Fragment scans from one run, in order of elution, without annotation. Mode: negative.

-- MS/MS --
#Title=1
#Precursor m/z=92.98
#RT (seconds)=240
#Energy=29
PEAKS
92.82  100; 73.02  1; 60.01  1; 76.92  1

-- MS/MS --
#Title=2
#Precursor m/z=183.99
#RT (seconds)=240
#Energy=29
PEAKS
164.88  100; 165.93  92; 88.87  58; 145.94  46; 139.15  29; 140.90  27;
154.97  26; 120.92  24; 90.72  23; 147.02  22; 131.89  19; 170.82  19;
91.90  19; 144.89  16; 122.93  16; 152.74  13; 124.06  13; 153.84  12;
135.90  11; 115.91  10; 139.94  10; 89.65  9; 132.78  9; 156.97  8;
92.84  8; 166.93  7; 120.04  6; 133.99  6

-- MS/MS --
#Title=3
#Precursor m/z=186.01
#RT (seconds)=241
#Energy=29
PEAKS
166.96  100; 123.89  45; 146.95  45; 167.93  44; 148.00  42; 165.95  34;
91.92  30; 125.01  28; 92.83  23; 140.89  21; 90.79  19; 115.91  17;
145.90  16; 123.02  15; 154.94  12; 165.19  11; 121.92  11; 149.08  9;
90.08  9; 154.03  9; 135.98  9; 186.20  9; 117.02  8; 134.98  8;
110.80  5; 145.10  5; 112.81  5; 88.88  4

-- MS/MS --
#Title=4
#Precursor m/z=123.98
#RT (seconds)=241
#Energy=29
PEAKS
61.83  100; 79.75  77; 123.94  37; 104.73  9; 78.55  8; 90.71  6;
61.02  4; 103.96  4; 91.84  3; 59.70  2

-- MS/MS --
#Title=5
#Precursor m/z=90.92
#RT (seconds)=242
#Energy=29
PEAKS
90.77  100; 89.92  12

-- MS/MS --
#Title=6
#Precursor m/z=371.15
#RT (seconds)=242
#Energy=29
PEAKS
160.93  100; 209.01  25; 112.82  11; 158.98  9; 142.85  6; 124.97  4;
178.92  2

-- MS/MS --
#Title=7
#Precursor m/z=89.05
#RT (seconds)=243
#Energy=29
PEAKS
88.79  100; 87.96  11

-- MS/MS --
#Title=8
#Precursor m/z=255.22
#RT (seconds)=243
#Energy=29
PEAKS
255.26  100; 237.06  51; 124.90  45; 211.04  12; 194.96  10; 238.14  9;
245.92  9; 224.90  8; 241.31  6; 223.02  6; 126.00  5; 235.86  5;
137.01  5; 114.67  4; 157.27  4; 174.97  4; 210.25  4; 196.77  4;
218.53  3; 155.01  3; 247.90  3; 193.33  3; 171.06  3; 185.02  3;
168.04  2; 228.87  2; 96.85  2; 212.07  2

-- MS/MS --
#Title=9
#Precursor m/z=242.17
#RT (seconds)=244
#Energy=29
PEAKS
225.01  100; 181.14  64; 226.05  14; 182.15  7

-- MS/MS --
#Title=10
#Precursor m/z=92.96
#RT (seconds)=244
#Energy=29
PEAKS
92.77  100; 61.08  1

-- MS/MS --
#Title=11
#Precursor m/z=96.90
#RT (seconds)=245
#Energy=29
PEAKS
96.76  100; 52.60  3

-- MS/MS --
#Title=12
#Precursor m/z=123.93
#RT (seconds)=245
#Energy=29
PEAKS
61.57  100; 79.86  70; 123.75  44; 79.20  27; 104.83  14; 90.72  8;
104.11  5; 91.98  5; 59.79  4

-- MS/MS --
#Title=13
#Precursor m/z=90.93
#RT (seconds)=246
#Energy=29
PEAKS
90.91  100; 89.87  11

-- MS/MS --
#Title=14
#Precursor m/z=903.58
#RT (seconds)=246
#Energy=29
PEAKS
308.15  100; 576.70  96; 769.64  84; 892.93  83; 675.20  73; 623.50  61;
873.81  59; 802.36  50; 494.13  45; 789.84  42; 257.71  40; 872.31  38;
754.05  36; 697.60  36; 816.46  35; 574.21  34; 653.36  32; 690.39  32;
843.80  29; 724.44  27; 884.05  27; 565.08  26; 825.85  25; 871.45  25;
755.04  24; 461.53  21; 839.49  20; 597.53  20

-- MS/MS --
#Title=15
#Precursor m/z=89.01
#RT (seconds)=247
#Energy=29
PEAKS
88.69  100; 70.92  1; 58.09  1

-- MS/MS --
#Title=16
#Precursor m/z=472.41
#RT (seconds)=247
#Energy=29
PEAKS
357.35  100; 356.50  39; 358.45  16; 454.29  15; 428.27  12; 198.06  5;
455.38  5; 429.40  3

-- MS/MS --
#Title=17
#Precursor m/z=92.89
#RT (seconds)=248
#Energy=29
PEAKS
92.81  100; 73.95  1; 59.98  1; 74.93  1

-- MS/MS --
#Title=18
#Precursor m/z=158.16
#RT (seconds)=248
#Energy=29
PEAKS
157.98  100; 157.20  7

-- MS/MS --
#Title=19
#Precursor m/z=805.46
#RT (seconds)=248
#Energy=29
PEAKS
773.33  100; 774.36  28; 682.34  4

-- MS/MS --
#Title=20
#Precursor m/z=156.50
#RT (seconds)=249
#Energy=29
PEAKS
156.25  100; 139.00  1; 111.88  1; 113.03  1; 137.13  1; 73.88  1

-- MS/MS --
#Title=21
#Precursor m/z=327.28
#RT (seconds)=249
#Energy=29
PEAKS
229.11  100; 291.26  55; 211.08  47; 170.96  24; 309.19  21; 221.02  18;
209.00  17; 239.17  15; 230.23  11; 292.32  9; 247.06  6; 155.00  4;
273.08  4; 310.24  4; 227.16  4; 212.14  4; 193.12  4; 185.07  3;
165.12  3; 183.04  3; 197.01  3; 210.02  3; 177.17  2; 172.02  2;
257.81  2

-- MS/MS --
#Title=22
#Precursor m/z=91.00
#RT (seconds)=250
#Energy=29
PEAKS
90.74  100; 88.98  1

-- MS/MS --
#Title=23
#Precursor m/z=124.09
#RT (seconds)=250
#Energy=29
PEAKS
61.67  100; 123.83  54; 79.76  52; 79.06  21; 104.91  10; 90.81  6;
96.85  3; 59.68  2

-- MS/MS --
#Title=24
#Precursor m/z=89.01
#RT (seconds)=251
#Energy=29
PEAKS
88.71  100; 87.97  18

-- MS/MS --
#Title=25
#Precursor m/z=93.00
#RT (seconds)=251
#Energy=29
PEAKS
92.85  100; 71.95  1

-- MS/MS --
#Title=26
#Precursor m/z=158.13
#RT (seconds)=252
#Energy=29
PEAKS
158.01  100; 157.02  14

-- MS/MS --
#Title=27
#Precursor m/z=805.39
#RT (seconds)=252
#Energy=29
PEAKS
773.39  100; 772.32  56; 774.44  38; 729.38  16; 728.25  7; 682.35  6;
730.45  5; 760.46  4; 650.53  3; 651.38  3; 683.42  2

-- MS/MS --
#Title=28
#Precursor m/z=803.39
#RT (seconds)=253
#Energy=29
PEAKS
771.40  100; 772.30  43; 727.37  18; 770.79  14; 728.42  8; 759.31  7;
726.61  4; 760.30  2

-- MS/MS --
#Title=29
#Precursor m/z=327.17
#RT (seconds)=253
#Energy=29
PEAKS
170.97  100; 309.34  37; 291.15  30; 229.06  19; 201.17  15; 221.16  12;
239.02  11; 292.20  7; 211.22  6; 247.22  6; 282.99  6; 171.97  6;
209.06  5; 310.32  5; 199.96  4; 307.13  4; 213.11  3; 165.08  3;
227.00  3; 297.07  2; 299.28  2; 257.25  2; 273.28  2

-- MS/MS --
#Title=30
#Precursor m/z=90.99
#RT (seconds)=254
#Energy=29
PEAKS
90.69  100; 58.90  1; 60.89  1

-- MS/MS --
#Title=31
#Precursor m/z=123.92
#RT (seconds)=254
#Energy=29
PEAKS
61.69  100; 79.59  71; 123.87  40; 78.97  17; 90.86  6; 59.56  5;
104.94  4; 105.81  2

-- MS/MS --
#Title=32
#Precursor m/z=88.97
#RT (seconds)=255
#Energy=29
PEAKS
88.78  100; 58.98  1

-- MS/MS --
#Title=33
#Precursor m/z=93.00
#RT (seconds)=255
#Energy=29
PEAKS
92.81  100; 60.89  1; 72.88  1

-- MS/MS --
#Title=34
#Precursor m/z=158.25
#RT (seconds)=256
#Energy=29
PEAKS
158.04  100; 157.01  12

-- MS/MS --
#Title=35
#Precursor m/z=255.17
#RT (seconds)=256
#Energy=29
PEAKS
255.25  100; 211.12  46; 237.07  43; 210.14  41; 238.05  15; 209.37  10;
194.64  9; 171.02  8; 193.35  8; 229.27  7; 225.04  7; 212.31  6;
227.05  6; 222.87  6; 240.14  6; 233.46  6; 241.99  5; 141.80  5;
126.81  4; 240.85  4; 219.22  4; 213.18  4; 235.86  4; 221.81  3;
144.05  3; 170.06  3; 94.48  2; 200.02  2

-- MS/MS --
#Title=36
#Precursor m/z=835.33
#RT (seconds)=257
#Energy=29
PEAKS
803.39  100; 804.43  30; 771.30  22; 712.34  11; 772.45  8; 801.39  6;
713.39  3

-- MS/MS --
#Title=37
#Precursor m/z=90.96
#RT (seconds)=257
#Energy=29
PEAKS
90.74  100; 58.95  1; 60.01  1

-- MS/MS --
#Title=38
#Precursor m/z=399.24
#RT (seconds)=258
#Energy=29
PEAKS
240.85  100; 241.99  6

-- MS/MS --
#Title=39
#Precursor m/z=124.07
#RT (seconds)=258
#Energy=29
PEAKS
61.61  100; 79.82  65; 123.79  42; 79.11  27; 91.80  8; 90.77  8;
104.97  5

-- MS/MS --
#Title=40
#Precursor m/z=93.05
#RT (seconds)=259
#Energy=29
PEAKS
92.78  100; 91.79  4

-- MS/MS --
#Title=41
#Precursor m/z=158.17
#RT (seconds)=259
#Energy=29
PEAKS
158.07  100; 157.16  20

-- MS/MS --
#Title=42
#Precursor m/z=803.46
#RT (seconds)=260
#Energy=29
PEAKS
771.41  100; 772.41  39; 727.34  9; 728.40  4

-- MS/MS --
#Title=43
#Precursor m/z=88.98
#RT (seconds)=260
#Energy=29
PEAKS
88.74  100; 87.92  16

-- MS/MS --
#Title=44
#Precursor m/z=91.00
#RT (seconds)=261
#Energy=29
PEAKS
90.70  100; 89.14  1

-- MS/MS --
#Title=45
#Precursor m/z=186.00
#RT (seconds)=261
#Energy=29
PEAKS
166.87  100; 147.97  51; 167.92  51; 123.88  39; 146.92  36; 125.08  27;
165.70  26; 140.86  23; 91.80  21; 139.82  20; 115.94  17; 111.00  15;
123.11  13; 92.76  12; 154.91  12; 91.12  11; 116.80  10; 152.69  10;
186.05  10; 168.98  9; 135.91  9; 121.93  8; 153.79  8; 88.90  8;
134.92  7; 145.92  6; 171.02  6; 120.95  6

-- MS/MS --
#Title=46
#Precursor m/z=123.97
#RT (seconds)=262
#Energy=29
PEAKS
61.66  100; 79.76  70; 123.79  52; 78.96  21; 90.68  14; 104.88  12;
103.76  9; 91.91  4; 93.98  4

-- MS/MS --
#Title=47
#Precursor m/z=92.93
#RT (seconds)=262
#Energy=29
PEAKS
92.73  100; 72.89  1; 74.00  1; 60.99  1

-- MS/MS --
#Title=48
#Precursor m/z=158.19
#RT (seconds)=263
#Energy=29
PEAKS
158.05  100; 112.98  1

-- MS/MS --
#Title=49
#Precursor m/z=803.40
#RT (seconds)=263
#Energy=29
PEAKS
771.29  100; 772.33  35; 727.45  4; 728.53  2

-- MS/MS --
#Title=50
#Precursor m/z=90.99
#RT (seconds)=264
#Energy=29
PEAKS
90.69  100; 89.00  1

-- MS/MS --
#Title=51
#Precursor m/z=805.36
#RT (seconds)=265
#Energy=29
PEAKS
771.46  100; 772.36  46; 773.40  11

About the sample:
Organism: Nicotiana tabacum
This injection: method: LC-MS negative ion mode, Thermo LTQ; material: leaf; strain: White Burley
Project: M-CMV infected Nicotiana tabacum
